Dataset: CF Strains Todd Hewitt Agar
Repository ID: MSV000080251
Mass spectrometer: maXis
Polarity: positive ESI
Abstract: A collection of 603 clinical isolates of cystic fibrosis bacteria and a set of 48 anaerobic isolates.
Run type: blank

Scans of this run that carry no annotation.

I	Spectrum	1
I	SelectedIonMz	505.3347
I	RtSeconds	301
* 69.0910;82
* 123.9561;75
* 140.0694;55
* 158.9163;53
* 162.9233;57
* 206.9964;50
* 219.0124;52
* 246.9861;56
* 321.9385;53
* 322.0169;51
* 328.8557;57
* 330.1186;51
* 337.2102;58
* 379.0906;60
* 456.0268;64
* 492.5639;61
* 502.7011;53
* 505.3345;999
END

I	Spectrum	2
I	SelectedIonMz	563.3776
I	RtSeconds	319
* 131.0055;107
* 132.0063;111
* 149.0141;200
* 167.0240;107
* 176.0684;91
* 227.0128;107
* 243.9496;98
* 269.1372;97
* 272.8876;111
* 282.9185;112
* 295.9792;126
* 342.9550;98
* 391.9398;100
* 416.0466;111
* 443.2301;105
* 483.3997;93
* 534.7070;105
* 563.3768;999
END

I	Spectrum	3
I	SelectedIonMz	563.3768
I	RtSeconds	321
* 190.9601;128
* 198.1161;119
* 201.1241;145
* 209.1414;160
* 222.9397;175
* 240.9563;141
* 255.0106;138
* 310.8712;173
* 336.8673;138
* 371.1786;97
* 386.0507;115
* 394.1189;97
* 394.9600;97
* 411.0296;154
* 421.0038;125
* 429.0075;182
* 433.0604;156
* 563.3772;999
END

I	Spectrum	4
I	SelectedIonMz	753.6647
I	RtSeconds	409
* 86.0928;288
* 102.0749;203
* 227.0693;262
* 227.1052;177
* 231.0801;999
* 284.1553;196
* 315.1277;191
* 341.1296;324
* 359.1333;234
* 456.1538;165
* 457.1483;182
* 468.7086;163
* 474.1688;302
* 543.2160;161
* 559.2533;201
* 587.2547;182
* 614.3604;170
* 700.3259;250
END

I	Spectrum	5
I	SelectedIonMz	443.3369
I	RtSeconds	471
* 80.9486;128
* 120.0806;126
* 135.0007;227
* 161.1371;116
* 173.0089;130
* 175.0334;142
* 185.0024;99
* 202.0529;134
* 203.0885;126
* 211.1473;178
* 212.1943;122
* 233.0185;111
* 260.8919;120
* 279.0068;140
* 293.1544;93
* 328.8201;134
* 373.2194;109
* 443.3348;999
END

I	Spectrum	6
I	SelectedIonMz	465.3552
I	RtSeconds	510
* 57.9478;69
* 140.9010;85
* 173.0713;104
* 224.9535;59
* 225.0489;54
* 256.8645;51
* 262.8601;80
* 291.9025;67
* 300.8068;53
* 353.2320;172
* 354.2415;75
* 355.0947;72
* 358.0150;80
* 358.3160;70
* 361.1211;61
* 394.7898;72
* 421.0320;53
* 465.3538;999
END

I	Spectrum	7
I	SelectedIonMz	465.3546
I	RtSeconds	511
* 156.0945;49
* 158.0175;45
* 170.0509;42
* 184.8948;53
* 186.9783;69
* 226.0938;68
* 243.8902;46
* 270.8810;44
* 280.9719;34
* 301.7866;35
* 339.1950;53
* 350.8109;41
* 353.2275;45
* 354.2303;87
* 368.3761;60
* 370.0530;43
* 405.1620;36
* 465.3546;999
END

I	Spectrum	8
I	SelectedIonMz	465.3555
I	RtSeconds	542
* 136.0730;83
* 186.8891;137
* 233.0762;94
* 263.1863;83
* 310.8050;88
* 353.2401;101
* 422.9195;120
* 423.2957;58
* 460.0480;86
* 463.2728;94
* 465.3556;999
END

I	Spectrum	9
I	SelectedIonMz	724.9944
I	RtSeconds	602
* 87.0460;360
* 87.9754;371
* 106.0558;339
* 145.0852;333
* 200.1190;672
* 203.1292;999
* 204.1323;868
* 206.1396;382
* 223.8848;355
* 229.1427;660
* 233.1703;590
* 264.1837;349
* 316.2043;710
* 414.2646;355
* 452.8524;333
* 533.3613;404
* 640.4200;344
* 685.4283;840
END

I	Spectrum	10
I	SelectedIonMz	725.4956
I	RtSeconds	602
* 87.0473;925
* 117.0912;749
* 117.1213;409
* 134.0954;409
* 145.0933;363
* 177.1121;443
* 198.8698;392
* 200.1213;999
* 203.1376;454
* 217.2015;386
* 259.1675;392
* 284.7408;460
* 287.1862;590
* 559.0663;375
* 575.3380;375
* 683.4504;596
* 685.4450;766
* 702.6037;358
END

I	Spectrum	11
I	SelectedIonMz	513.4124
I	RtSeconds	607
* 107.9762;62
* 135.0080;70
* 135.1143;61
* 175.0355;95
* 176.0601;69
* 184.8882;113
* 274.2745;78
* 342.2551;67
* 346.7973;66
* 381.7965;71
* 392.3010;66
* 426.7837;64
* 465.3275;66
* 467.0057;70
* 499.2699;99
* 511.3843;118
* 511.4266;114
* 513.4134;999
END

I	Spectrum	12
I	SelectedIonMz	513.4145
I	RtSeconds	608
* 80.9450;69
* 184.8896;78
* 186.8863;60
* 201.1186;55
* 227.0667;58
* 235.2388;63
* 256.2631;84
* 259.2471;64
* 282.2902;60
* 309.9817;55
* 313.2593;64
* 371.1699;59
* 381.8065;56
* 383.3216;70
* 467.2560;72
* 474.3600;65
* 494.9496;55
* 513.4111;999
END

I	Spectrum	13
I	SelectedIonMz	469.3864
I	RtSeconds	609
* 103.0517;101
* 133.0891;133
* 162.9085;125
* 184.8867;114
* 276.9059;120
* 277.0051;127
* 279.7614;107
* 285.8120;101
* 296.7977;110
* 302.3371;112
* 315.1486;116
* 317.1173;101
* 330.8061;133
* 425.3272;142
* 429.3203;103
* 467.3643;116
* 467.7812;133
* 469.3857;999
END

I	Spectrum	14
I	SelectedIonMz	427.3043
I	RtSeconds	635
* 83.0583;108
* 90.9783;119
* 132.9924;108
* 169.1192;145
* 176.0640;110
* 184.8896;125
* 184.9833;106
* 205.0648;119
* 242.8483;134
* 282.2801;130
* 284.8308;112
* 292.1440;154
* 293.8727;121
* 346.9757;130
* 371.1622;160
* 425.3181;121
* 425.3528;231
* 427.3033;999
END

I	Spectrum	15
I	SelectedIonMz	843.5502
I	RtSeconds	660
* 87.0426;352
* 200.1186;406
* 203.1254;422
* 203.1527;152
* 226.9506;124
* 229.1445;356
* 258.1590;122
* 261.1698;260
* 276.8480;187
* 287.1865;171
* 317.2040;138
* 381.2523;144
* 481.9173;126
* 649.4253;130
* 707.4348;132
* 841.0751;175
* 841.5764;509
* 843.5496;999
END

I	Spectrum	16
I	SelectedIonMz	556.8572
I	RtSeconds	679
* 80.9466;609
* 86.0947;579
* 90.9793;759
* 120.9838;609
* 158.9612;999
* 162.0503;639
* 184.8857;609
* 206.8903;599
* 216.9229;959
* 219.9751;549
* 222.9838;669
* 226.9883;689
* 227.9597;569
* 289.1746;589
* 361.1246;539
* 368.9867;559
* 416.0051;579
* 540.4395;749
END

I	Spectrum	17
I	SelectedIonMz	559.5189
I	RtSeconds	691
* 90.9767;167
* 162.0495;142
* 176.0675;139
* 216.9219;309
* 218.9198;350
* 226.9530;420
* 227.9907;142
* 239.0165;152
* 242.2825;152
* 268.9975;134
* 287.9702;131
* 318.1589;136
* 337.1053;134
* 369.1830;142
* 377.1704;144
* 378.9601;147
* 557.4327;155
* 559.5187;999
END

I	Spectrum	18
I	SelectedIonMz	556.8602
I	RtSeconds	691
* 157.1250;522
* 175.0415;576
* 188.0297;684
* 216.9252;999
* 218.9180;873
* 226.9499;747
* 252.9583;540
* 265.1931;477
* 294.2653;603
* 294.9853;504
* 296.9038;477
* 352.8979;621
* 355.0621;549
* 373.0930;477
* 553.8425;477
* 554.3792;954
* 554.5444;513
* 554.8862;486
END

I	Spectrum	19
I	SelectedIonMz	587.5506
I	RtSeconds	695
* 56.8966;126
* 90.9767;90
* 107.9682;122
* 147.9948;126
* 175.0339;102
* 176.0137;138
* 176.0692;97
* 184.8976;101
* 216.9291;207
* 226.9485;93
* 252.8829;106
* 322.2039;108
* 349.2841;88
* 384.8541;99
* 488.3573;108
* 540.4796;101
* 565.9037;90
* 587.5503;999
END

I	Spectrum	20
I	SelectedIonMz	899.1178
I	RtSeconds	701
* 117.0918;385
* 190.9209;444
* 200.1233;483
* 215.1426;457
* 226.9519;438
* 229.1414;444
* 232.1625;411
* 258.1717;600
* 261.1733;392
* 287.1696;424
* 291.2331;405
* 316.2028;999
* 417.2442;653
* 424.9148;379
* 498.9004;438
* 535.5510;431
* 831.8372;392
* 899.1289;522
END

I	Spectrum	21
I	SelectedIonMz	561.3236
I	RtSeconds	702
* 162.0443;95
* 226.8902;100
* 226.9650;143
* 227.9484;93
* 287.8620;104
* 300.8315;115
* 317.1701;113
* 356.7869;98
* 373.1042;93
* 493.0501;117
* 505.4647;93
* 513.6226;100
* 515.3235;141
* 516.3301;219
* 518.3187;96
* 559.3873;350
* 559.5175;999
* 561.3257;604
END

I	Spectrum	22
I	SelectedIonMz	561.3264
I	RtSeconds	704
* 90.9799;211
* 134.0145;197
* 143.1565;211
* 158.9648;383
* 176.0656;193
* 184.8859;222
* 200.9633;299
* 216.9315;197
* 218.9230;225
* 282.2715;207
* 310.3105;197
* 391.0072;215
* 391.1566;201
* 513.3423;334
* 558.4382;211
* 559.3837;686
* 559.5142;806
* 561.3223;999
END

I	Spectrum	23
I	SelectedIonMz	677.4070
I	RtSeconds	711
* 93.8677;123
* 132.9854;121
* 135.0797;135
* 158.9623;166
* 216.9167;153
* 218.9199;146
* 265.2019;182
* 311.0040;128
* 321.1432;123
* 371.1619;146
* 381.1483;137
* 495.2691;125
* 602.1772;135
* 607.0016;148
* 631.4022;125
* 674.4922;123
* 675.4848;128
* 677.3995;999
END

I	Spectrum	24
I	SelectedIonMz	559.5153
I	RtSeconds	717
* 80.9467;154
* 90.9744;140
* 141.1631;131
* 175.0331;285
* 176.0709;133
* 216.9218;351
* 218.9239;208
* 226.9538;349
* 258.0384;150
* 264.2706;147
* 270.9762;138
* 300.1040;143
* 352.8945;173
* 356.0544;136
* 357.0417;190
* 422.9433;145
* 490.1711;140
* 559.5187;999
END

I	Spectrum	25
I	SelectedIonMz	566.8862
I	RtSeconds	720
* 76.1010;153
* 90.9754;317
* 158.9622;195
* 158.9986;205
* 176.0414;143
* 176.0678;284
* 181.1259;188
* 198.0371;148
* 200.9516;131
* 226.9511;999
* 310.3078;134
* 310.3412;138
* 327.3209;136
* 347.9455;131
* 364.8927;136
* 371.1909;134
* 430.0115;136
* 459.4494;172
END

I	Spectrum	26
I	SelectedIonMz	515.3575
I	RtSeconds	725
* 107.9634;123
* 132.9880;180
* 138.9707;133
* 158.9659;140
* 175.0363;121
* 176.0676;746
* 218.9304;168
* 226.9517;175
* 235.1750;118
* 242.9883;133
* 254.9792;142
* 257.2635;135
* 312.0410;149
* 316.1301;121
* 469.3245;133
* 513.3593;189
* 513.5120;149
* 515.3557;999
END

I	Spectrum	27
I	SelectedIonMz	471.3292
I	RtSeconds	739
* 116.0500;102
* 148.9849;91
* 162.0492;108
* 172.9878;110
* 200.9514;112
* 210.0451;102
* 238.0460;121
* 288.1687;87
* 304.0117;89
* 307.9340;99
* 322.1063;104
* 386.9886;131
* 399.2224;91
* 417.3693;106
* 468.4541;104
* 469.3807;129
* 469.4542;91
* 471.3302;999
END

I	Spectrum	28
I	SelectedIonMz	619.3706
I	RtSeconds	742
* 134.0173;123
* 158.9631;234
* 169.1585;136
* 216.9210;148
* 218.9190;125
* 286.8213;118
* 287.1210;127
* 291.9207;134
* 306.7187;120
* 323.2497;123
* 391.7598;118
* 489.8209;120
* 573.3527;207
* 574.3546;148
* 591.3700;168
* 616.5876;157
* 617.4146;125
* 619.3677;999
END

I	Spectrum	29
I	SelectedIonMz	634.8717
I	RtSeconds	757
* 70.9688;127
* 158.9657;191
* 162.0483;131
* 176.0621;249
* 204.9157;127
* 226.9512;999
* 226.9879;154
* 241.1804;145
* 261.1279;134
* 298.2767;151
* 340.8983;249
* 351.9833;134
* 362.9275;129
* 371.2533;136
* 390.8796;147
* 565.0050;136
* 567.3701;154
* 631.4122;158
END

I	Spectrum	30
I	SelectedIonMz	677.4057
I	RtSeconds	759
* 107.9653;154
* 149.0154;131
* 158.9662;145
* 200.9520;188
* 226.9490;190
* 228.8659;129
* 270.9674;174
* 271.0464;140
* 283.2475;118
* 328.3562;167
* 340.1714;129
* 342.8089;138
* 346.3144;140
* 371.1607;127
* 622.3353;138
* 639.0241;136
* 675.5523;160
* 677.4078;999
END

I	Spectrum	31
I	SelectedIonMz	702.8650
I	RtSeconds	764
* 90.9775;139
* 158.9634;185
* 201.8439;114
* 226.8931;124
* 226.9519;999
* 226.9889;133
* 234.8902;114
* 294.9380;141
* 302.0153;235
* 364.9739;126
* 365.0802;128
* 370.9531;120
* 382.8743;118
* 395.9843;116
* 409.2667;135
* 430.9041;114
* 439.1967;124
* 569.0131;130
END

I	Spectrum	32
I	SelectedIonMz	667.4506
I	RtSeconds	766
* 90.9803;120
* 120.9886;111
* 156.9505;126
* 200.1220;112
* 215.1612;109
* 226.9528;999
* 243.2114;118
* 256.1519;111
* 337.9888;109
* 393.9932;107
* 394.9052;128
* 396.1031;107
* 430.9166;156
* 433.0569;109
* 454.9500;109
* 466.9127;109
* 665.4381;120
* 665.6074;114
END

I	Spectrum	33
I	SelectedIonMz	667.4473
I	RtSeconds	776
* 87.8691;154
* 117.0953;178
* 162.0507;150
* 162.9944;150
* 200.1329;145
* 203.1279;180
* 226.9503;999
* 229.1352;168
* 294.9345;260
* 296.9956;211
* 298.9721;150
* 362.9332;428
* 399.2480;159
* 441.0478;175
* 574.3882;159
* 619.4319;182
* 664.3452;173
* 664.4836;192
END

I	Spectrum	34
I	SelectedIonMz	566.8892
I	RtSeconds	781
* 85.0080;106
* 90.9781;244
* 123.8583;108
* 158.9633;320
* 184.8911;116
* 190.9241;95
* 226.9490;999
* 272.9560;91
* 283.2808;110
* 284.3005;91
* 298.0269;97
* 299.2949;112
* 313.8289;116
* 362.9250;93
* 412.8607;120
* 493.3047;97
* 564.3759;95
* 565.2669;99
END

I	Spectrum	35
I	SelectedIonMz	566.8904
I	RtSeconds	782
* 90.9773;245
* 104.0101;112
* 158.9636;762
* 162.0216;126
* 162.9903;126
* 175.0304;173
* 176.0629;110
* 184.8858;147
* 184.9831;145
* 191.0286;112
* 226.9525;999
* 227.0020;124
* 227.9512;104
* 282.2764;114
* 312.3377;106
* 362.9202;149
* 390.1073;106
* 525.4018;108
END

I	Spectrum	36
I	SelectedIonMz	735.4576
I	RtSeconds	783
* 100.9234;118
* 162.0465;103
* 202.0016;107
* 204.9848;112
* 206.9019;111
* 216.9194;124
* 226.9525;999
* 294.9448;214
* 297.0021;141
* 320.8559;105
* 337.9734;120
* 362.9238;233
* 406.9567;145
* 427.1562;107
* 450.9931;109
* 510.9757;105
* 532.9562;135
* 663.4329;124
END

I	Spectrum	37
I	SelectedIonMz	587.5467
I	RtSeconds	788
* 147.1587;97
* 158.9639;117
* 216.9234;100
* 218.9221;320
* 221.1595;95
* 226.9482;103
* 242.8456;98
* 250.8912;95
* 256.9669;95
* 261.9138;98
* 284.9249;97
* 355.2226;98
* 424.7732;91
* 447.3747;95
* 459.3828;97
* 568.6004;105
* 585.4758;97
* 587.5472;999
END

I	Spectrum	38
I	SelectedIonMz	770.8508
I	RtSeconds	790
* 90.9763;117
* 108.0755;110
* 110.0728;104
* 124.0889;103
* 158.9678;128
* 163.0274;121
* 164.9212;106
* 226.9533;999
* 244.1606;104
* 316.0129;124
* 329.2417;113
* 362.9250;302
* 430.9106;421
* 465.2124;113
* 478.7513;108
* 498.8985;104
* 505.9645;104
* 566.8967;108
END

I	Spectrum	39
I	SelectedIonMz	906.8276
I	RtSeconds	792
* 225.0760;117
* 226.9525;999
* 242.2816;110
* 294.9414;154
* 295.0939;150
* 312.0149;104
* 312.0605;130
* 320.8659;113
* 362.9256;663
* 404.9225;160
* 422.8904;110
* 430.9155;912
* 498.9009;357
* 499.9196;124
* 563.8745;106
* 566.8735;147
* 566.9038;134
* 634.8808;214
END

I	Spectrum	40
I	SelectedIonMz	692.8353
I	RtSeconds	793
* 90.9802;129
* 158.9657;176
* 200.9564;170
* 216.8877;119
* 216.9222;776
* 218.8772;140
* 218.9174;187
* 226.9543;999
* 284.8174;140
* 287.9999;127
* 294.9414;187
* 352.8990;475
* 353.9061;127
* 362.9305;119
* 363.2363;148
* 371.1595;119
* 420.8867;174
* 672.1152;161
END

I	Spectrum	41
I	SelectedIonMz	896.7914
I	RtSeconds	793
* 90.9783;209
* 140.0671;142
* 216.9226;147
* 226.9521;999
* 280.9057;185
* 352.8978;195
* 362.9313;506
* 363.9407;145
* 420.8820;335
* 421.8853;171
* 422.8800;158
* 430.9179;155
* 540.8796;153
* 556.8566;241
* 624.8519;139
* 692.8199;153
* 724.8058;163
* 760.8382;185
END

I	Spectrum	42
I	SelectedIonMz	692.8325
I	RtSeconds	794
* 123.1117;140
* 158.9626;438
* 200.9544;140
* 216.9221;454
* 218.9190;438
* 224.8784;151
* 226.9507;999
* 239.2368;143
* 252.8842;151
* 352.8987;193
* 355.8922;140
* 362.9206;275
* 364.9382;151
* 420.7967;217
* 420.8819;198
* 422.8717;179
* 494.8461;157
* 546.8582;179
END
